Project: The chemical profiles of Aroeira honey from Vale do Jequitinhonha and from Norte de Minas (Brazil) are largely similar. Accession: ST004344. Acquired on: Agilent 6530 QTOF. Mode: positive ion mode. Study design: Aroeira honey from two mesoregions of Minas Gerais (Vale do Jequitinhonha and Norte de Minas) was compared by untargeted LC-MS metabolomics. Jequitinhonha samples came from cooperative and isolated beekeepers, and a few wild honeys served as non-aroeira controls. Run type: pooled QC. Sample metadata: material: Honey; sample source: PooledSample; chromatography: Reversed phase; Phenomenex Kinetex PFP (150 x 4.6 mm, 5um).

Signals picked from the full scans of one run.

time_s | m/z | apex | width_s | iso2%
410 | 409.164 | 1.1e3 | 4 | -
410 | 134.096 | 2.7e3 | 5 | -
410 | 114.066 | 1.3e3 | 11 | -
410 | 322.128 | 1.1e3 | 6 | -
411 | 413.268 | 3.9e3 | 5 | -
411 | 156.077 | 1.9e3 | 6 | -
411 | 274.118 | 2.4e3 | 4 | -
411 | 342.107 | 1.8e3 | 4 | -
411 | 258.124 | 1.2e3 | 5 | -
412 | 304.125 | 1.6e3 | 4 | -
412 | 125.023 | 1.9e3 | 4 | -
412 | 105.034 | 1.3e3 | 6 | -
412 | 132.100 | 1.3e3 | 11 | -
413 | 501.157 | 2.2e3 | 4 | -
413 | 279.158 | 1.5e3 | 9 | -
413 | 315.157 | 1.4e3 | 15 | -
413 | 112.999 | 1.1e3 | 14 | -
413 | 173.107 | 2.8e3 | 4 | -
413 | 175.919 | 1.5e3 | 15 | -
413 | 152.980 | 1.4e3 | 14 | -
413 | 234.111 | 1.2e3 | 5 | -
413 | 108.081 | 1.2e3 | 20 | -
413 | 301.191 | 1.1e3 | 3 | -
414 | 191.117 | 3.5e3 | 4 | -
414 | 132.045 | 3.0e3 | 13 | -
414 | 234.114 | 1.6e3 | 6 | -
414 | 393.298 | 1.5e3 | 17 | -
414 | 127.040 | 1.3e3 | 3 | -
414 | 118.067 | 1.6e3 | 4 | -
415 | 188.071 | 2.0e3 | 5 | -
415 | 262.109 | 1.5e3 | 8 | -
415 | 231.083 | 1.4e3 | 10 | -
415 | 298.128 | 4.0e3 | 7 | -
415 | 128.951 | 1.9e3 | 19 | -
415 | 161.063 | 1.7e3 | 3 | -
415 | 248.127 | 1.1e3 | 3 | -
416 | 146.060 | 2.9e3 | 8 | -
416 | 221.092 | 2.8e3 | 12 | -
416 | 389.132 | 1.6e3 | 4 | -
416 | 174.055 | 1.6e3 | 4 | -
416 | 247.109 | 1.4e3 | 4 | -
416 | 161.077 | 1.1e3 | 3 | -
416 | 136.076 | 4.2e3 | 5 | -
416 | 194.118 | 2.3e3 | 7 | -
416 | 118.065 | 2.0e3 | 4 | -
416 | 192.067 | 1.8e3 | 4 | -
416 | 237.087 | 1.1e3 | 4 | -
417 | 401.196 | 1.1e3 | 8 | -
417 | 158.060 | 4.2e3 | 12 | -
417 | 309.123 | 1.4e3 | 12 | -
417 | 441.802 | 1.3e3 | 69 | -
417 | 134.942 | 1.1e3 | 14 | -
418 | 150.112 | 1.9e3 | 9 | -
418 | 223.063 | 1.2e3 | 4 | -
418 | 337.141 | 1.1e3 | 10 | -
419 | 390.180 | 3.4e3 | 4 | -
419 | 311.074 | 3.3e3 | 7 | -
419 | 193.930 | 1.6e3 | 31 | -
419 | 543.186 | 1.5e3 | 3 | -
419 | 349.179 | 1.3e3 | 5 | -
419 | 114.066 | 1.3e3 | 7 | -
419 | 204.102 | 1.3e3 | 10 | -
419 | 250.107 | 1.2e3 | 4 | -
420 | 414.270 | 1.7e3 | 20 | -
420 | 339.155 | 1.2e3 | 13 | -
420 | 294.134 | 1.7e3 | 13 | -
420 | 405.165 | 1.3e3 | 4 | -
420 | 126.969 | 1.2e3 | 25 | -
420 | 152.978 | 1.1e3 | 4 | -
421 | 234.148 | 2.0e3 | 29 | -
421 | 943.992 | 1.1e3 | 11 | -
421 | 127.073 | 1.1e3 | 16 | -
421 | 191.081 | 1.6e3 | 3 | -
422 | 144.085 | 1.1e3 | 3 | -
422 | 138.964 | 1.4e3 | 28 | -
422 | 120.907 | 1.2e3 | 10 | -
422 | 144.102 | 1.2e3 | 23 | -
423 | 227.126 | 1.6e3 | 6 | -
423 | 245.079 | 1.1e3 | 6 | -
423 | 315.158 | 2.1e3 | 11 | -
423 | 100.957 | 1.5e3 | 9 | -
423 | 116.070 | 1.4e3 | 9 | -
423 | 207.031 | 1.2e3 | 3 | -
423 | 326.161 | 1.1e3 | 5 | -
424 | 329.173 | 2.3e3 | 6 | -
424 | 333.103 | 2.1e3 | 6 | -
424 | 279.159 | 1.4e3 | 7 | -
424 | 233.138 | 1.1e3 | 26 | -
424 | 196.097 | 1.1e3 | 4 | -
424 | 121.029 | 3.3e3 | 18 | -
424 | 273.184 | 1.4e3 | 20 | -
424 | 105.033 | 1.2e3 | 11 | -
424 | 309.122 | 1.2e3 | 6 | -
425 | 206.118 | 1.2e3 | 9 | -
425 | 218.110 | 1.1e3 | 7 | -
425 | 383.150 | 1.1e3 | 15 | -
425 | 285.150 | 1.5e3 | 4 | -
425 | 109.101 | 1.2e3 | 9 | -
426 | 260.093 | 1.7e3 | 5 | -
426 | 123.116 | 1.5e3 | 6 | -
426 | 136.076 | 1.3e3 | 3 | -
426 | 110.070 | 1.2e3 | 15 | -
426 | 280.118 | 1.1e3 | 4 | -
427 | 131.930 | 3.6e3 | 76 | -
427 | 289.154 | 2.9e3 | 4 | -
427 | 301.193 | 1.3e3 | 4 | -
427 | 316.996 | 1.3e3 | 16 | -
427 | 290.158 | 1.1e3 | 6 | -
427 | 297.240 | 2.3e3 | 29 | -
427 | 137.964 | 1.3e3 | 31 | -
428 | 190.087 | 1.7e3 | 9 | -
428 | 367.147 | 1.3e3 | 3 | -
429 | 501.156 | 1.5e3 | 4 | -
429 | 151.087 | 1.2e3 | 4 | -
429 | 446.202 | 2.6e3 | 14 | -
429 | 243.121 | 2.1e3 | 6 | -
429 | 512.374 | 1.9e3 | 5 | -
429 | 104.059 | 1.3e3 | 4 | -
429 | 513.376 | 1.1e3 | 5 | -
430 | 107.049 | 2.5e3 | 5 | -
430 | 176.071 | 1.3e3 | 43 | -
431 | 276.124 | 4.1e3 | 4 | -
431 | 128.951 | 1.9e3 | 22 | -
431 | 144.081 | 1.2e3 | 10 | -
432 | 145.077 | 1.8e3 | 3 | -
432 | 484.252 | 1.7e3 | 7 | -
432 | 154.975 | 1.6e3 | 4 | -
432 | 371.123 | 1.1e3 | 5 | -
432 | 231.085 | 1.1e3 | 23 | -
432 | 139.038 | 1.1e3 | 23 | -
433 | 161.060 | 2.3e3 | 22 | -
433 | 339.105 | 2.0e3 | 17 | -
433 | 152.981 | 1.5e3 | 41 | -
433 | 273.094 | 1.2e3 | 8 | -
433 | 286.155 | 1.1e3 | 12 | -
433 | 234.909 | 1.1e3 | 4 | -
433 | 306.131 | 1.1e3 | 12 | -
433 | 120.954 | 2.2e3 | 41 | -
433 | 134.097 | 1.4e3 | 15 | -
433 | 365.107 | 1.1e3 | 11 | -
433 | 345.112 | 1.1e3 | 5 | -
433 | 383.154 | 1.1e3 | 7 | -
434 | 231.080 | 1.4e3 | 5 | -
434 | 391.186 | 1.4e3 | 5 | -
435 | 175.919 | 1.7e3 | 5 | -
435 | 173.107 | 3.9e3 | 5 | -
435 | 193.931 | 1.4e3 | 12 | -
435 | 138.965 | 1.3e3 | 10 | -
435 | 122.057 | 1.2e3 | 6 | -
435 | 529.152 | 1.1e3 | 9 | -
436 | 133.927 | 1.9e3 | 37 | -
436 | 140.957 | 1.8e3 | 36 | -
436 | 142.948 | 1.3e3 | 20 | -
436 | 111.044 | 1.2e3 | 12 | -
436 | 309.059 | 3.5e3 | 5 | -
436 | 123.117 | 2.1e3 | 17 | -
436 | 289.098 | 1.1e3 | 5 | -
437 | 100.933 | 1.7e3 | 18 | -
437 | 289.094 | 1.7e3 | 4 | -
437 | 135.045 | 1.2e3 | 6 | -
437 | 133.053 | 2.8e3 | 4 | -
437 | 149.059 | 1.8e3 | 5 | -
437 | 116.931 | 1.7e3 | 10 | -
437 | 248.129 | 1.6e3 | 19 | -
437 | 288.123 | 1.4e3 | 3 | -
437 | 351.078 | 1.2e3 | 20 | -
438 | 166.086 | 1.8e3 | 6 | -
438 | 194.117 | 3.1e3 | 7 | -
438 | 200.091 | 1.7e3 | 4 | -
438 | 166.959 | 1.5e3 | 42 | -
438 | 315.155 | 1.4e3 | 15 | -
438 | 180.088 | 1.1e3 | 3 | -
439 | 192.102 | 2.3e3 | 6 | -
439 | 268.144 | 2.1e3 | 12 | -
439 | 162.131 | 1.1e3 | 4 | -
439 | 128.144 | 2.8e3 | 28 | -
439 | 395.182 | 1.5e3 | 5 | -
439 | 124.962 | 1.1e3 | 5 | -
440 | 160.076 | 4.6e3 | 4 | -
440 | 154.086 | 2.9e3 | 6 | -
440 | 266.186 | 2.7e3 | 5 | -
440 | 191.117 | 2.3e3 | 3 | -
440 | 156.138 | 1.5e3 | 4 | -
441 | 208.133 | 3.0e3 | 4 | -
441 | 117.057 | 2.7e3 | 8 | -
441 | 222.074 | 1.2e3 | 4 | -
441 | 109.045 | 3.4e3 | 4 | -
441 | 389.177 | 1.7e3 | 7 | -
442 | 167.051 | 4.5e3 | 4 | -
442 | 101.039 | 3.1e3 | 4 | -
442 | 119.067 | 1.6e3 | 5 | -
442 | 222.022 | 1.1e3 | 5 | -
442 | 139.112 | 1.1e3 | 5 | -
442 | 111.060 | 2.5e3 | 6 | -
442 | 123.059 | 2.0e3 | 5 | -
442 | 223.134 | 1.8e3 | 4 | -
442 | 241.142 | 1.4e3 | 4 | -
442 | 142.087 | 1.2e3 | 4 | -
443 | 137.063 | 1.1e3 | 8 | -
443 | 228.042 | 1.1e3 | 4 | -
